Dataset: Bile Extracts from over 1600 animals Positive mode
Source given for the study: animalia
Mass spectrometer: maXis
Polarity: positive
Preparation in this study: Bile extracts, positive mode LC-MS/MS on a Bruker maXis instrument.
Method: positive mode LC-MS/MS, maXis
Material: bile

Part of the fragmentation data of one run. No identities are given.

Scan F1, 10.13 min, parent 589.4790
200.9523; 64
216.9051; 59
249.1445; 999
250.1518; 305
250.9241; 41
277.1758; 115
587.4919; 87
587.5579; 83
589.4771; 181

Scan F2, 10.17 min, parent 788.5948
124.0966; 57
158.9734; 50
175.9545; 63
176.0256; 46
184.0756; 371
216.9189; 50
226.9529; 155
242.9238; 77
244.9422; 55
312.0409; 54
378.9184; 67
418.2426; 250
419.2591; 128
720.3970; 47
720.6095; 999
721.6070; 504
722.5402; 66
722.5985; 109

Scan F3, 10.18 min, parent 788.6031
124.0880; 50
158.9755; 60
184.0742; 426
185.0731; 51
200.9545; 65
216.9165; 48
226.9515; 294
270.9730; 69
418.2501; 248
513.4279; 73
720.4576; 91
720.6099; 999
721.4519; 50
721.5207; 82
721.6006; 488
722.6243; 170
723.6232; 84
785.6083; 60

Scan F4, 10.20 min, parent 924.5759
158.9656; 587
159.9746; 61
226.9545; 999
362.9173; 119
418.2568; 120
446.9160; 62
513.4167; 90
719.3991; 61
720.5848; 214
720.6259; 152
721.6039; 97
853.7917; 67
854.6494; 311
854.7377; 84
855.6538; 177
856.6310; 93
856.6957; 75
921.9860; 64

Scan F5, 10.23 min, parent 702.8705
158.9641; 285
184.0737; 321
226.9515; 999
294.9335; 69
362.9163; 66

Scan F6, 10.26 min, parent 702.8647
158.9638; 259
184.0747; 254
226.9521; 999
227.9501; 46
294.9326; 113
362.9248; 69
417.2477; 74

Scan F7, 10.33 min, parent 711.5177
200.9526; 110
226.9533; 122
327.2234; 50
437.1967; 46
641.5020; 73
643.5302; 999
644.4376; 68
644.5319; 512
645.5184; 95
708.5022; 42
709.5522; 46

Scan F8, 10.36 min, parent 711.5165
200.9524; 83
226.9544; 143
336.9277; 58
643.5250; 999
643.5988; 69
644.5255; 392
645.5001; 59
645.5436; 47

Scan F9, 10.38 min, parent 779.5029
146.0179; 41
146.9781; 42
158.9630; 90
184.0765; 79
218.8665; 45
226.9045; 44
226.9518; 172
643.4178; 89
643.5255; 999
644.4409; 46
644.5265; 412
645.5328; 151
724.5081; 46
777.5704; 43

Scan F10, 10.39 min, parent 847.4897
158.9657; 756
200.9618; 69
216.9242; 101
226.9545; 999
243.9366; 79
270.9826; 52
336.9304; 72
368.9235; 65
396.2227; 52
437.1647; 65
568.4973; 57
643.3816; 63
643.4311; 52
643.5300; 216
644.4131; 55
644.5378; 182
645.5244; 66
708.6137; 61

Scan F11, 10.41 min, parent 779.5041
146.9812; 72
158.9430; 40
158.9642; 167
159.9425; 42
184.0771; 98
200.9550; 120
226.9532; 185
243.9507; 41
325.2096; 54
576.5117; 47
641.5392; 71
643.4070; 80
643.5260; 999
644.4172; 96
644.5273; 463
645.5275; 131
715.1705; 43
777.5179; 58

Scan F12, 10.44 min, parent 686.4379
158.9621; 84
164.0645; 88
218.9278; 128
226.9476; 302
301.1990; 85
317.1446; 114
401.2646; 114
617.3952; 138
617.5119; 920
618.5142; 594
619.4700; 114
686.4386; 999

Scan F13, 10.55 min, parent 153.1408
112.0911; 52
125.1094; 147
138.0945; 52
153.1403; 999

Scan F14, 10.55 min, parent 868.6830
158.9632; 89
200.9422; 35
200.9610; 30
203.0588; 25
226.9529; 120
270.9730; 29
279.2086; 36
303.2145; 37
331.2634; 54
362.9193; 69
430.9054; 54
516.4931; 25
734.6257; 323
735.6059; 92
736.6263; 35
866.6191; 38
866.6780; 47
868.6851; 999

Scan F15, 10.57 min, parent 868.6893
158.9697; 55
174.9456; 36
226.9533; 244
270.9835; 44
303.2271; 38
336.9226; 39
362.9303; 97
418.2472; 39
430.9108; 31
559.3831; 30
611.4940; 58
734.4797; 37
734.6310; 295
735.4083; 31
735.5408; 36
735.6289; 140
865.6276; 36
868.6914; 999

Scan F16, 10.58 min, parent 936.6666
146.9871; 62
158.9645; 207
200.9564; 78
226.9545; 759
290.0333; 66
326.0573; 76
336.8823; 73
362.9255; 113
418.2597; 85
666.8467; 73
734.5840; 60
868.5019; 69
868.5837; 99
868.6825; 999
869.6189; 154
869.6882; 519
870.6676; 128
870.7051; 186

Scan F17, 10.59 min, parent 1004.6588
158.9460; 72
158.9631; 101
200.9558; 143
216.9243; 87
218.9224; 96
226.9023; 96
226.9521; 999
294.9423; 154
362.9080; 133
418.2476; 89
734.6367; 187
735.6312; 120
868.5759; 148
868.6919; 581
869.6019; 113
869.6990; 413
870.6890; 166
871.6940; 84

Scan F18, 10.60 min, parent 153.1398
96.0401; 48
96.0795; 65
98.0866; 62
108.0767; 51
111.0949; 83
124.1027; 49
125.1064; 128
153.1411; 999

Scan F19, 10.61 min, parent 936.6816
158.9664; 171
226.9509; 617
270.9740; 55
290.0346; 61
326.0537; 139
336.9215; 97
362.9449; 81
430.8878; 86
430.9042; 110
498.9195; 58
734.6462; 59
868.4419; 61
868.5512; 70
868.6861; 999
869.5779; 75
869.6881; 408
870.6992; 221
871.6683; 75

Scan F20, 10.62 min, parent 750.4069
226.9525; 74
270.9869; 46
709.2391; 78
709.3802; 999
710.3850; 476
711.2642; 66
711.3817; 517
712.3840; 193
750.4109; 63

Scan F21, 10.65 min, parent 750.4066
709.2306; 58
709.3804; 999
710.3842; 438
711.3770; 433
712.3843; 148

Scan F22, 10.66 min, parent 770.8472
158.9669; 133
226.9505; 999
227.9564; 62
294.9240; 60
362.9254; 169
430.9138; 45

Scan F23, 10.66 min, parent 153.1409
96.0825; 112
111.0801; 46
125.1084; 99
153.1403; 999

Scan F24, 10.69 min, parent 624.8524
158.9634; 145
200.9553; 76
216.9248; 280
218.9202; 47
226.9494; 205
289.9408; 76
311.2953; 50
415.9716; 49
457.9394; 59
475.9963; 72
477.9537; 64
478.0005; 67
540.0104; 146
541.0053; 92
558.0257; 150
621.8953; 81
622.0262; 999
623.0359; 292

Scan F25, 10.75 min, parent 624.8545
158.9636; 293
168.0115; 61
200.9564; 73
208.9672; 51
216.9233; 182
226.9502; 196
270.9832; 42
290.9342; 51
331.9564; 50
340.3579; 53
352.8961; 52
455.9809; 74
539.9980; 135
541.0068; 52
558.0135; 117
622.0299; 999
623.0396; 258
623.3502; 43

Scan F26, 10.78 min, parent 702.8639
158.9657; 311
184.0730; 158
226.9507; 999
227.9593; 43
362.9276; 86
430.9112; 60

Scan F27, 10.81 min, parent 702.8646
158.9648; 265
184.0735; 166
226.9527; 999
227.9556; 47
294.9402; 90
362.9297; 88
430.9161; 43

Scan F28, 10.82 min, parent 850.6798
158.9350; 50
158.9650; 100
200.9501; 50
216.8990; 53
226.9531; 294
240.9615; 49
243.9470; 54
270.9662; 71
372.9449; 46
378.8861; 48
568.4965; 90
570.5228; 114
643.4392; 47
670.6264; 50
671.6038; 50
794.5674; 64
794.6126; 84
850.6777; 999

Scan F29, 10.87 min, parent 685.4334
135.0018; 76
200.9536; 54
226.9458; 107
245.0011; 72
349.0555; 57
373.2253; 59
373.2534; 53
615.5198; 130
619.5332; 387
620.5091; 83
685.4282; 999

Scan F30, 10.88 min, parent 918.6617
158.9650; 112
216.9294; 60
226.9493; 371
326.0654; 55
344.2840; 51
362.9214; 138
379.9167; 56
498.8137; 51
619.5340; 55
850.5048; 75
850.5778; 92
850.6689; 999
851.5151; 77
851.6174; 142
851.6810; 440
852.5738; 68
852.6848; 208
853.5959; 69
